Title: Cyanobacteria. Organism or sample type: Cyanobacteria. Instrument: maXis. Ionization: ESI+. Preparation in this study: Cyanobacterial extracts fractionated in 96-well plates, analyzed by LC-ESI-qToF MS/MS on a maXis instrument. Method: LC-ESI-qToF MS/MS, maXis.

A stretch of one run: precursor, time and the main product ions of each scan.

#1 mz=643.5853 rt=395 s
strong (>30%): 640.4116 641.4864 439.8882 641.2925 382.1371 466.3954 330.2218 627.5039 183.9756 463.2415

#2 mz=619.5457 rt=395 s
strong (>30%): 459.4371 460.4396 405.4060
medium (5-30%): 423.4178 441.4172 406.4096 387.3992 109.0968 461.4397 111.1129

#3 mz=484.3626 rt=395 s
strong (>30%): 452.2538 218.0539 165.0488 454.2532 453.2547
medium (5-30%): 455.2578 183.0176 397.2158 334.1177 465.3730

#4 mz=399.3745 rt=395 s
strong (>30%): 119.0828 207.0993 138.0661 319.2139 355.6667 339.2598 234.0333 313.1806 397.2357 397.2973

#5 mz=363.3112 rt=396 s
strong (>30%): 361.2329
medium (5-30%): 95.0867 323.7758 324.2021 308.7198 215.1795 226.9536 295.1599 143.1781 306.2453

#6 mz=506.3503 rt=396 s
strong (>30%): 504.2448
medium (5-30%): 155.0684 444.2123 408.2437 128.1477 284.8730 113.1298 247.9859 372.1379 435.2128

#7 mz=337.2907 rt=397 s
strong (>30%): 207.0964
medium (5-30%): 208.1008 291.1908 177.1187 224.1306 335.1221 319.2230 235.1301 257.1363 155.1056

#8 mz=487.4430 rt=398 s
strong (>30%): 330.2225 148.0733 105.0691 218.0562 485.1886 216.1002 426.1628 223.0671 256.2211 305.1074

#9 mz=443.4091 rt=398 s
strong (>30%): 229.0684 215.1182 359.2168 304.1555 439.9341 356.6712 159.9366 211.0594 106.1224 285.9995

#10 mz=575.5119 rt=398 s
strong (>30%): 381.2000 539.1596 335.2465 521.8317 501.9156 519.2751 425.4523 446.8156 468.8444 500.1380

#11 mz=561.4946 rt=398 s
strong (>30%): 263.1263 543.2203 220.9371 388.3406 405.7100 559.3801 229.0784 407.0782 552.1027 514.8143

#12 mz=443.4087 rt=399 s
strong (>30%): 346.7029 441.1386 211.0658 376.8574 350.2140 144.1113 167.0344 375.2016 115.0200 315.0547

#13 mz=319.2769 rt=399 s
strong (>30%): 317.2418 311.1069 213.1268 262.1853 139.9203 125.0955 201.9509 187.1483 251.1611 143.0833

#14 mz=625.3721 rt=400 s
strong (>30%): 552.2287 551.2304 460.4448 554.2527 623.2768 478.1971 96.1048 406.4043 479.2035 553.2413

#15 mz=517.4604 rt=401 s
strong (>30%): 305.9227 450.4894 455.3012 132.1010 231.0174 507.4935 292.2685 485.6819 223.1476 497.2110

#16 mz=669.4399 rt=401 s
strong (>30%): 228.0995 197.1156
medium (5-30%): 573.3151 445.2900 345.1656 555.3097 200.1142 556.2960 229.0954 595.2936

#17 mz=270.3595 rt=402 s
strong (>30%): 158.9645 257.1180 228.1011 171.0324 210.0925 224.1325 254.2155 195.0972 113.0921 171.0975

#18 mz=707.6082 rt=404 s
strong (>30%): 311.2480 363.2424 644.5056 238.1716 394.2430 463.3065 647.7486 393.2991 471.1883 608.3043

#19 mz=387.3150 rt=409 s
strong (>30%): 385.2883 385.2298 385.1740 311.2518
medium (5-30%): 314.1397 351.1823 320.0977 365.2668 330.2204 360.7050

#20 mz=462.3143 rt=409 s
strong (>30%): 421.1979 420.1121 324.9124 186.0821 301.1192 162.8497 337.9673 378.1946 261.1930 234.1492

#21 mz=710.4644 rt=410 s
strong (>30%): 708.3838
medium (5-30%): 185.0355 596.3104 482.2066 706.4550 311.2499 497.2450 708.4968 309.1154 199.1459

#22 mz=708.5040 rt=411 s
strong (>30%): 482.2141 595.3016 496.2297 483.2054 243.1270 706.4512 311.2503 191.1599 169.0182 270.3135

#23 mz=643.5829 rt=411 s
strong (>30%): 641.4602
medium (5-30%): 479.3985 480.4050 641.2848 311.2530 459.2255 270.3150 133.0770 254.1485 319.2154

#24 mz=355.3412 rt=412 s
strong (>30%): 313.2967 46.9290 179.1188 231.9793 266.7578 277.1756 251.1772 292.2028 270.8728 297.0056

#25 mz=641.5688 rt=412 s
strong (>30%): 639.2827 480.4026 355.2703 479.4039 121.0632 594.3442 547.2298 558.2364 175.1402 499.8306

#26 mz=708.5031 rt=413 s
strong (>30%): 482.2168 311.2528 708.4942 359.2128 446.2980 592.3010 609.3097 195.1465 230.8651 243.0923

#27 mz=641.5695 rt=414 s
strong (>30%): 639.2766 548.2477 192.9091 479.4064 641.5656 621.2679 451.8780 567.2589 638.2479 547.2428

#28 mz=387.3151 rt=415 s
strong (>30%): 385.2863 311.2521 364.6621 212.1801 385.2338 100.0704 329.2065 169.1086 230.2368 126.9677

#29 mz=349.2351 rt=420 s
strong (>30%): 347.2531 309.2032 347.2231 190.0262 311.0153 151.0917 75.8830 305.2014 330.2333 332.2546

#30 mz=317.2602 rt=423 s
strong (>30%): 315.2108 306.0797 315.1537 221.1158 234.9120 219.1756 279.1955 151.0066 198.9530 256.9111
